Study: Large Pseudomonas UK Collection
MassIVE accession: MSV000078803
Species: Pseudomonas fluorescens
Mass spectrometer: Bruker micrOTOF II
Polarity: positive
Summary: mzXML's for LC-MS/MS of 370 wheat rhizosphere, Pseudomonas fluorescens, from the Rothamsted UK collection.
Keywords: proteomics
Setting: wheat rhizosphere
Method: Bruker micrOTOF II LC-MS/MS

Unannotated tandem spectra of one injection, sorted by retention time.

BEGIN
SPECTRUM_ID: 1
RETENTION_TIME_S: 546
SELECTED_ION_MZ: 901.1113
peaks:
  [311.2989]=87
  [897.6388]=100
  [897.9634]=71
  [898.2954]=83
END

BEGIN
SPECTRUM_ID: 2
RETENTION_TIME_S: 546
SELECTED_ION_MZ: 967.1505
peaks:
  [965.6703]=4
  [966.0122]=4
  [966.6691]=100
  [967.1711]=94
END

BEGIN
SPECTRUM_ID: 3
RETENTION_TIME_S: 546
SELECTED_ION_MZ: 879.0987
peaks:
  [283.2723]=84
  [877.5973]=100
END

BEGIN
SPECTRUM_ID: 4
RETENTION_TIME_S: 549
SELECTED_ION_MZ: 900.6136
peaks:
  [283.2772]=66
  [311.3088]=68
  [897.6523]=100
  [898.2990]=71
  [898.6833]=65
END

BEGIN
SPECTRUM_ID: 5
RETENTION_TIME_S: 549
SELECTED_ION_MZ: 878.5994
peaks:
  [311.3022]=100
END

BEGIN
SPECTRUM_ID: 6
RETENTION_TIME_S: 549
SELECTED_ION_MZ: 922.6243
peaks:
  [311.3057]=100
END

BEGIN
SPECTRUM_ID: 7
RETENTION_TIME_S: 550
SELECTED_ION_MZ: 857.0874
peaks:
  [311.3025]=11
  [630.4239]=24
  [742.5550]=24
  [853.6070]=23
  [854.6732]=100
END

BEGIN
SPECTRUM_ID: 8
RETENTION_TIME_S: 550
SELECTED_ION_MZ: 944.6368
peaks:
  [833.6226]=86
  [834.6302]=71
  [857.1118]=65
  [940.6794]=57
  [942.3409]=59
  [942.6805]=100
END

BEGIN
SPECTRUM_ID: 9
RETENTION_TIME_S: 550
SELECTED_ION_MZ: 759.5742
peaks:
  [423.2162]=21
  [517.3262]=17
  [535.3423]=71
  [536.3463]=19
  [647.4689]=100
  [648.4727]=50
  [649.4763]=15
  [757.4225]=13
END

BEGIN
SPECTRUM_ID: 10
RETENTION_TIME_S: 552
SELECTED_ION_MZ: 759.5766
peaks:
  [405.2001]=8
  [423.2086]=11
  [517.3217]=15
  [535.3362]=63
  [536.3362]=32
  [647.4623]=100
  [648.4642]=46
  [649.4697]=9
  [650.4715]=7
END

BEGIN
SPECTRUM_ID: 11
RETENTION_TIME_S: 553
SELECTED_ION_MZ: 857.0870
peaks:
  [311.3065]=2
  [853.6259]=4
  [854.6577]=7
  [857.0986]=100
END

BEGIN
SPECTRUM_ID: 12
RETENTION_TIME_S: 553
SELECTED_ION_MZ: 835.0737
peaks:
  [311.3056]=3
  [835.0859]=100
END

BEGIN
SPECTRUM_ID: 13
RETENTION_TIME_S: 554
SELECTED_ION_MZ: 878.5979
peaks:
  [877.6049]=4
  [878.1094]=3
  [878.6107]=100
END

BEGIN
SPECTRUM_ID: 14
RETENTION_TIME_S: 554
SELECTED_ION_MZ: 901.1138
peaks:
  [311.3010]=48
  [897.6352]=100
  [897.9498]=95
END

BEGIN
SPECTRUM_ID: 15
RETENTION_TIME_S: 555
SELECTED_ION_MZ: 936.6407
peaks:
  [311.3047]=70
  [759.5844]=100
  [901.1299]=74
  [932.6439]=76
END

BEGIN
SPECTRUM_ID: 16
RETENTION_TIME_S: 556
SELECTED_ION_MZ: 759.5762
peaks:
  [423.2062]=5
  [535.3264]=9
  [536.3311]=6
  [647.4553]=24
  [648.4646]=8
  [649.4620]=3
  [759.5828]=100
END

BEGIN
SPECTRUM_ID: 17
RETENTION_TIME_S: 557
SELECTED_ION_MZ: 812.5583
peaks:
  [810.5799]=2
  [812.5635]=100
END

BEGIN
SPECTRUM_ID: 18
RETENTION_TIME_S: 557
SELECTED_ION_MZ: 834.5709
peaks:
  [833.5717]=5
  [834.0654]=3
  [834.5787]=100
END

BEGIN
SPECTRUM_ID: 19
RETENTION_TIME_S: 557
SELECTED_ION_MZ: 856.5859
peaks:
  [852.5692]=7
  [854.6356]=6
  [856.5923]=100
END

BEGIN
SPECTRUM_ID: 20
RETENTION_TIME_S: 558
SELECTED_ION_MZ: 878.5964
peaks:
  [877.5968]=8
  [878.1062]=6
  [878.2681]=5
  [878.6056]=100
END

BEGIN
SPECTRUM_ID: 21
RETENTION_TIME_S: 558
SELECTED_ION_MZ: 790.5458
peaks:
  [311.3052]=3
  [788.8472]=4
  [790.5515]=100
END

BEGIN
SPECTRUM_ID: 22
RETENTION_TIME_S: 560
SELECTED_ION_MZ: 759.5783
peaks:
  [405.1992]=2
  [423.2029]=3
  [517.3182]=2
  [535.3290]=15
  [536.3293]=5
  [647.4562]=23
  [648.4641]=9
  [649.4656]=2
  [757.4307]=3
  [759.5833]=100
END

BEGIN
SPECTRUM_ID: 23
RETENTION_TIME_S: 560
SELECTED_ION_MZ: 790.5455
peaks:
  [789.5249]=9
  [790.5490]=100
END

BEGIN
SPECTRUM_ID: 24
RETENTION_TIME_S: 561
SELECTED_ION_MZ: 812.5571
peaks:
  [809.1877]=5
  [809.5534]=9
  [812.5609]=100
END

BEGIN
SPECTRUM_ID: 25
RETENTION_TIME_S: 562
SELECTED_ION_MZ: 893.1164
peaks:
  [311.3045]=7
  [893.1217]=100
END

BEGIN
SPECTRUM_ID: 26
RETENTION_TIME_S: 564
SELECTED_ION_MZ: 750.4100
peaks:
  [487.1928]=1
  [631.4414]=1
  [653.3376]=2
  [693.3686]=8
  [694.3710]=4
  [695.3711]=4
  [696.3685]=1
  [709.4017]=100
  [710.4031]=45
  [711.4001]=43
  [712.4051]=12
  [713.4031]=1
  [746.5359]=2
  [747.0397]=2
  [747.5421]=4
  [748.5420]=2
END

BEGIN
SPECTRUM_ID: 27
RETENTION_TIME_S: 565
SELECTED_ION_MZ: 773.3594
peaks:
  [343.9948]=14
  [345.1691]=20
  [360.9590]=34
  [401.2324]=21
  [417.0222]=66
  [418.0316]=30
  [473.0893]=100
  [474.0927]=15
  [769.0468]=35
  [769.5512]=91
  [770.0553]=51
  [770.5378]=18
END

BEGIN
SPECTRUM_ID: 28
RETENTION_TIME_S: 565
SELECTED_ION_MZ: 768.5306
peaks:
  [417.0205]=42
  [764.5484]=46
  [764.8627]=79
  [765.1748]=51
  [765.5048]=100
END

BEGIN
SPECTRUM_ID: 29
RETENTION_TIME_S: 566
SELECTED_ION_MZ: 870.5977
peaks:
  [311.3055]=100
  [868.6115]=58
  [868.9595]=77
END

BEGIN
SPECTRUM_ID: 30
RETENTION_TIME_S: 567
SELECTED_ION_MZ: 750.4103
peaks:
  [653.3388]=2
  [655.3290]=1
  [693.3702]=9
  [694.3691]=6
  [695.3712]=5
  [696.3643]=3
  [709.3998]=100
  [710.4056]=50
  [711.4007]=53
  [712.4023]=12
  [713.4026]=2
  [746.5284]=7
  [747.0394]=15
  [747.5422]=17
  [748.0421]=4
  [748.5406]=7
END
